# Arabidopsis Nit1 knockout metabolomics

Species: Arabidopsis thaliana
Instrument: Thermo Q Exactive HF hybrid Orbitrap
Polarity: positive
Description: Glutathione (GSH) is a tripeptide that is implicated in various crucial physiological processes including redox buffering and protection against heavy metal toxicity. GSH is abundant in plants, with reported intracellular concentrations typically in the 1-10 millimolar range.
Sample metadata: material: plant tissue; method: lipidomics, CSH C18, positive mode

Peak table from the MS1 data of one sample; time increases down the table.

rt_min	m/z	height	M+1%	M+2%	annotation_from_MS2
5.34	784.591	7.6e6	46	-
5.35	734.571	1.9e7	44	11
5.35	391.285	7.5e6	-	-
5.37	915.603	2.0e7	52	16
5.37	910.648	1.4e7	52	16
5.40	611.556	7.4e6	52	14
5.41	632.526	7.4e7	44	10	DG 36:5, C39H66O5 [M+NH4]+
5.41	637.481	1.4e7	41	9	C39H66O5 [M+Na]+
5.43	784.548	6.4e6	48	15	C43H79NO9P+
5.44	760.586	6.4e8	47	12	C42H82NO8P [M+H]+
5.44	579.535	4.5e7	43	9	C37H71O4+
5.44	936.663	3.9e7	-	-
5.44	768.576	3.0e7	51	12	PG 34:0, C40H79O10P [M+NH4]+
5.44	730.539	9.1e6	47	13	PE 35:2, C40H76NO8P [M+H]+
5.44	751.549	9.1e6	35	8
5.44	782.568	7.5e6	53	-	C42H82NNaO8P+
5.44	190.143	6.7e6	12	-
5.46	772.594	1.1e8	48	13
5.46	937.666	2.1e7	30	7
5.46	313.274	1.2e7	21	2	C19H37O3+
5.46	941.618	9.2e6	60	19
5.46	575.504	6.3e6	45	-	C37H67O4+
5.46	337.274	6.0e6	18	-	C21H37O3+
5.47	778.553	1.5e7	26	-
5.49	777.549	3.0e7	-	-
5.49	149.024	2.5e7	-	-	C8H5O3+
5.49	1194.819	6.2e6	81	29
5.53	798.610	1.0e7	53	-
5.54	907.523	3.6e7	73	38
5.54	803.565	9.2e6	53	15
5.55	149.024	2.5e7	-	-	C8H5O3+
5.55	494.566	4.8e7	40	7	C34H72N+
5.56	740.547	1.2e7	51	12	C45H74NO7+
5.56	905.580	5.8e6	58	14
5.58	808.584	1.8e7	52	12
5.59	786.602	4.4e8	49	13	C44H85NO8P+
5.60	962.679	1.0e7	63	20
5.62	812.617	1.5e7	51	15	C46H87NO8P+
5.62	718.539	1.4e7	40	12	PE 34:1, C39H76NO8P [M+H]+
5.62	967.634	1.2e7	56	16
5.66	803.565	2.0e7	51	14
5.66	798.610	1.1e7	54	14
5.66	800.656	8.4e6	56	17
5.68	149.024	2.4e7	-	-	C8H5O3+
5.72	789.617	8.0e6	57	16
5.75	749.624	1.6e7	60	19	C53H81O2+
5.76	744.555	5.4e7	46	13
5.76	784.661	4.0e7	58	17
5.76	149.024	2.4e7	-	-	C8H5O3+
5.76	774.602	8.1e6	51	14
5.76	766.537	6.8e6	42	12
5.78	812.618	1.1e7	49	-	PC 38:3, C46H86NO8P [M+H]+
5.82	149.024	2.3e7	-	-	C8H5O3+
5.84	149.024	2.4e7	-	-	C8H5O3+
5.85	608.526	1.3e8	40	9
5.85	613.481	4.6e7	41	10
5.85	591.499	6.4e6	40	9
5.85	749.624	5.8e6	61	15	C53H81O2+
5.86	634.541	2.8e7	48	20
5.86	639.497	9.1e6	43	10
5.86	784.661	8.2e6	57	17
5.89	663.455	2.1e8	46	11
5.89	680.481	9.3e7	46	11	C42H67NO4P+
5.89	750.559	5.4e7	53	14
5.89	764.575	2.2e7	51	13
5.89	708.514	1.5e7	47	13
5.89	552.536	1.4e7	38	8	Cer 35:1;O2, C35H69NO3 [M+H]+
5.90	685.436	1.0e7	45	13
5.95	149.024	2.2e7	-	-	C8H5O3+
5.96	774.610	3.1e7	47	12
5.97	779.565	4.0e7	46	13
6.01	149.024	2.3e7	-	-	C8H5O3+
6.01	749.624	1.0e7	60	18
6.02	943.634	8.4e6	60	18
6.02	550.629	1.5e7	40	8
6.03	130.159	1.7e7	-	-	C8H20N+
6.07	784.661	1.5e7	59	16
6.07	864.655	1.2e7	55	15
6.07	838.639	6.1e6	-	-
6.08	788.618	3.9e7	53	15	C44H87NO8P+
6.08	816.657	1.9e7	52	16
6.10	186.058	1.2e7	-	-
6.11	149.024	2.3e7	-	-	C8H5O3+
6.11	805.581	8.6e6	48	14
6.13	885.554	3.5e7	63	23
6.13	842.673	3.3e7	54	16
6.15	748.661	7.8e6	53	-	C50H86NO3+
6.18	893.544	7.0e8	73	41
6.18	892.537	5.9e7	-	-
6.18	223.382	7.6e6	39	-
6.18	223.632	5.6e6	17	-
6.18	130.159	9.0e6	-	-	C8H20N+
6.21	768.578	2.5e7	55	16
6.22	522.598	1.3e7	36	9
6.28	679.619	2.9e7	56	15
6.28	697.629	2.0e7	57	15
6.28	732.667	1.1e7	57	16	C50H86NO2+
6.29	737.622	9.0e6	59	16
6.30	885.554	1.0e7	62	20
6.31	784.661	1.6e7	62	17
6.32	610.541	1.3e8	41	9
6.32	615.497	4.3e7	41	9
6.32	575.504	6.0e6	38	9	C37H67O4+
6.38	636.557	6.5e6	44	-	DG 36:3, C39H70O5 [M+NH4]+
6.41	149.024	2.5e7	-	-	C8H5O3+
6.41	772.586	5.9e6	50	13
6.43	442.405	9.6e6	33	6
6.46	580.546	1.4e7	45	10
6.48	893.544	8.3e7	75	39
6.48	565.568	6.0e6	39	10
6.52	636.557	9.7e6	44	12	DG 36:3, C39H70O5 [M+NH4]+
6.56	149.024	2.6e7	-	-	C8H5O3+
6.57	679.619	8.4e6	-	-
6.61	680.621	7.5e6	43	11	C42H81NO5 [M+H]+
6.63	545.509	1.4e7	42	10
6.68	749.624	4.5e7	59	17	C53H81O2+
6.68	789.617	1.8e7	65	16
6.70	784.662	5.6e7	57	17
6.71	679.619	8.3e6	-	-
6.71	870.704	6.9e6	51	20
6.73	548.505	7.3e7	40	8	C35H66NO3+
6.74	844.689	3.8e7	54	16	C48H93NO10 [M+H]+
6.74	682.636	6.0e6	41	13	C42H84NO5+
6.76	149.024	2.8e7	-	-	C8H5O3+
6.76	866.670	1.6e7	56	-	C48H93NO10 [M+Na]+
6.82	758.223	1.3e7	77	55
6.82	553.441	7.3e6	39	10
6.85	872.638	8.8e6	52	16
6.99	149.024	3.2e7	-	-	C8H5O3+
6.99	638.573	1.3e7	42	10	DG 36:2, C39H72O5 [M+NH4]+
6.99	643.528	1.1e7	42	9
6.99	301.141	6.8e6	17	2
7.02	149.024	3.5e7	-	-	C8H5O3+
7.02	826.633	6.9e6	54	14	PE 42:3, C47H88NO8P [M+H]+
7.02	817.728	5.9e6	-	-
7.07	800.618	1.3e7	48	13	PE 40:2, C45H86NO8P [M+H]+
7.07	816.724	9.2e6	-	-
7.12	784.661	9.3e6	63	18
7.13	149.024	2.9e7	-	-	C8H5O3+
7.13	798.641	6.6e6	58	13
7.14	747.681	1.2e7	59	18
7.16	149.024	2.9e7	-	-	C8H5O3+
7.16	765.692	7.1e6	63	17
7.16	805.685	6.6e6	67	18
7.16	593.599	6.2e6	42	10
7.16	800.729	5.9e6	66	18
7.21	782.646	1.6e7	63	-
7.21	747.609	1.4e7	57	-
7.21	787.601	7.1e6	56	-
7.25	826.634	7.8e6	54	14	PE 42:3, C47H88NO8P [M+H]+
7.26	871.575	1.1e9	62	20
7.26	217.890	1.2e7	19	-
7.26	217.896	7.3e6	18	-
7.26	218.140	6.9e6	-	-
7.29	893.556	1.1e7	58	21
7.29	875.586	7.4e6	15	-
7.29	871.674	6.6e6	63	22
7.29	871.653	6.3e6	64	-
7.30	682.635	1.3e7	44	12	C42H83NO5 [M+H]+
7.33	149.024	2.5e7	-	-	C8H5O3+
7.37	149.023	3.1e7	-	-	C8H5O3+
7.38	508.546	1.9e7	36	7
7.38	747.609	1.4e7	56	17
7.38	894.701	9.2e6	58	18
7.38	787.601	6.1e6	59	19
7.39	872.718	3.1e7	58	18
7.42	832.242	2.1e8	78	68
7.42	854.688	4.6e7	58	18	C53H92NO7+
7.42	814.672	1.4e7	54	22
7.42	782.645	1.4e7	54	-
7.43	871.574	4.9e8	63	20
7.43	893.556	1.3e7	65	22
7.44	614.573	2.8e7	36	8
7.44	579.535	1.4e7	43	9	C37H71O4+
7.44	619.528	7.9e6	35	8
7.44	648.608	1.6e8	50	13
7.44	613.571	1.9e7	-	-
7.45	630.598	7.8e6	54	13
7.51	149.024	3.4e7	-	-	C8H5O3+
7.55	666.640	1.0e7	45	12	C42H84NO4+
7.60	301.141	6.3e6	16	-
7.64	149.024	2.9e7	-	-	C8H5O3+
7.67	822.623	5.8e6	64	21
7.67	828.649	3.9e7	53	15	PE 42:2, C47H90NO8P [M+H]+
7.67	773.621	1.7e7	60	15
7.67	732.667	8.8e6	49	16	C50H86NO2+
7.68	768.666	2.6e8	58	17
7.68	751.640	1.2e7	53	16	C53H83O2+
7.73	648.609	1.2e8	51	13
7.73	613.572	1.1e7	49	12
7.74	149.024	2.7e7	-	-	C8H5O3+
7.85	861.659	7.7e6	57	18
7.86	149.024	3.0e7	-	-	C8H5O3+
7.87	668.656	1.1e7	49	11
7.87	856.704	2.2e7	59	18
7.90	149.024	2.9e7	-	-	C8H5O3+
7.93	906.261	2.5e8	90	79
7.99	301.141	7.1e6	-	-
8.04	536.577	1.2e7	37	8
8.05	149.024	3.2e7	-	-	C8H5O3+
